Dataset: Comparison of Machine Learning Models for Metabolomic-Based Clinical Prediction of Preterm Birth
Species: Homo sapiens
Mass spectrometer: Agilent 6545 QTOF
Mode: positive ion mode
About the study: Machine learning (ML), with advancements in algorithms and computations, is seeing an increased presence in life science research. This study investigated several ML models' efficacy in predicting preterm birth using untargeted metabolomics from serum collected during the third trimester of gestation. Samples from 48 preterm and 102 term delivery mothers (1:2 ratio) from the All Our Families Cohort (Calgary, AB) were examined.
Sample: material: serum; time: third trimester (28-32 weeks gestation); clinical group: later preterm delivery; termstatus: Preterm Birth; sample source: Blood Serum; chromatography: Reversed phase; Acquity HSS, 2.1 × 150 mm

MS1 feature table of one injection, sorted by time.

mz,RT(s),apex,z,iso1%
97.065,244,5.0e2,-,-
525.284,244,6.7e2,-,-
444.245,244,5.9e2,-,-
327.662,244,4.8e2,-,-
293.185,244,8.4e2,-,-
152.107,244,4.4e2,-,-
185.079,245,3.2e3,-,-
100.075,245,1.7e3,-,-
260.185,245,5.4e2,-,-
299.145,245,3.2e3,1,14
225.073,245,1.5e3,-,-
616.368,245,1.4e3,-,-
243.120,245,2.4e3,-,-
524.283,245,2.0e3,-,-
115.041,245,8.3e2,-,-
308.688,245,6.3e2,2,59
233.075,245,5.9e2,-,-
275.080,246,1.3e3,-,-
753.447,246,6.6e2,-,-
153.091,246,5.5e2,-,-
414.198,246,4.9e2,-,-
191.128,246,4.6e2,-,-
259.115,246,1.3e3,-,-
134.546,246,4.8e2,-,-
542.301,246,2.0e3,1,28
441.246,246,1.8e3,-,-
839.450,246,1.1e3,1,49
875.497,246,8.2e2,-,-
255.084,247,1.2e3,-,-
289.125,247,1.0e3,-,-
950.517,247,6.0e2,-,-
335.658,247,5.6e2,-,-
316.686,247,5.5e2,-,-
659.362,247,5.1e2,-,-
654.346,247,2.8e3,1,30
594.325,247,2.8e3,1,28
559.308,247,2.2e3,1,26
339.188,247,1.6e3,-,-
205.044,247,1.6e3,-,-
120.531,247,1.2e3,-,-
